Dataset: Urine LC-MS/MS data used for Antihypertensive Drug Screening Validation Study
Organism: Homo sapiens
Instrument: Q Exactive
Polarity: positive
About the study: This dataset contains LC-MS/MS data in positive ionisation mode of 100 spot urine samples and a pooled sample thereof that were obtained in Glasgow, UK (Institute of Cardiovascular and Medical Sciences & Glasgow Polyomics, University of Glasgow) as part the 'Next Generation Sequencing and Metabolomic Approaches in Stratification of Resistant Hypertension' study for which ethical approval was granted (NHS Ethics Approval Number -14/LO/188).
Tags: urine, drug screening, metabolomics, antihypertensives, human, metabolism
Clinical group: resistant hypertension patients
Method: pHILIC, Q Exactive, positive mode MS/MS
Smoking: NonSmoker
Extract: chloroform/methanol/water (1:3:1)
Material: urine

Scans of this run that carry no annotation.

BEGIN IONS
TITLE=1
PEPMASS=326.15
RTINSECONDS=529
194.1033 100
124.0502 20
167.0558 17
189.8798 14
213.0986 7
280.8105 6
62.9290 6
278.8125 5
64.9276 5
187.8829 5
212.0958 4
142.0606 4
191.8789 4
303.8257 3
END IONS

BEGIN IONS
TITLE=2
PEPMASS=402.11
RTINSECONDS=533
289.0475 100
193.9980 79
62.9294 33
122.9616 13
217.0137 10
123.9819 7
175.9862 4
151.9770 3
112.0499 3
166.0040 2
71.0605 1
121.9667 1
114.0668 1
109.9667 1
END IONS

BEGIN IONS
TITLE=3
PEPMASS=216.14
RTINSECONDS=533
72.0805 100
73.0840 58
216.1436 19
51.9638 2
END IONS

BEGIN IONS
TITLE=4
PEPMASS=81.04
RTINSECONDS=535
54.0343 100
53.9978 36
END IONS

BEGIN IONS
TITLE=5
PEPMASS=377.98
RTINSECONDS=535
193.9979 100
282.9326 58
62.9294 44
350.9703 43
188.0346 29
283.0829 28
265.0702 28
187.8828 23
56.9652 19
170.0254 13
289.0480 12
114.0669 11
122.9616 11
206.0440 10
END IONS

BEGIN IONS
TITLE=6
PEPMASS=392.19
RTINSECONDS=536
166.0726 100
114.0668 92
167.0556 20
124.0513 13
209.0529 3
180.1181 3
END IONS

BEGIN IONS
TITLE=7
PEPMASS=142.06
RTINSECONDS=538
96.0635 100
97.0718 74
95.0600 19
124.0592 15
97.0657 9
98.0793 7
69.0531 6
68.0496 4
82.0483 4
54.0342 2
55.0376 2
111.1042 1
END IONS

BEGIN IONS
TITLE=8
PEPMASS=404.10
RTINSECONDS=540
291.0434 100
195.9969 92
64.9274 45
124.9592 20
219.0132 10
125.9803 8
112.0510 6
193.9983 3
62.9293 3
177.9866 3
138.9755 3
111.9644 2
149.9974 2
147.9742 1
END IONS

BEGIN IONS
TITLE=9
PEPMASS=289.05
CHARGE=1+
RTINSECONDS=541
193.9982 100
289.0479 55
62.9295 47
122.9617 19
123.9819 11
217.0137 9
112.0500 6
175.9862 4
151.9770 3
166.0040 2
109.9667 2
121.9654 2
136.9772 2
71.0605 2
END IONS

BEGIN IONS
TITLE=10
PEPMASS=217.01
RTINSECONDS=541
193.9982 100
62.9294 46
122.9616 16
217.0138 14
123.9819 8
112.0511 4
175.9865 3
151.9771 3
121.9653 2
136.9771 2
71.0605 2
166.0041 2
109.9668 2
91.9559 2
END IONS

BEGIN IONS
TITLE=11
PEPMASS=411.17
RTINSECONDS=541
166.0730 100
167.0559 22
153.0400 10
149.0456 4
128.0453 3
67.0289 3
109.0504 2
298.1166 2
121.0508 2
END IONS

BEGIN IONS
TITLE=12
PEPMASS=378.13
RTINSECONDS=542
193.9981 100
282.9336 54
62.9294 48
350.9716 45
265.0711 39
187.8823 31
283.0828 29
188.0342 28
56.9651 16
114.0669 15
122.9617 13
170.0234 12
289.0481 12
217.0140 10
END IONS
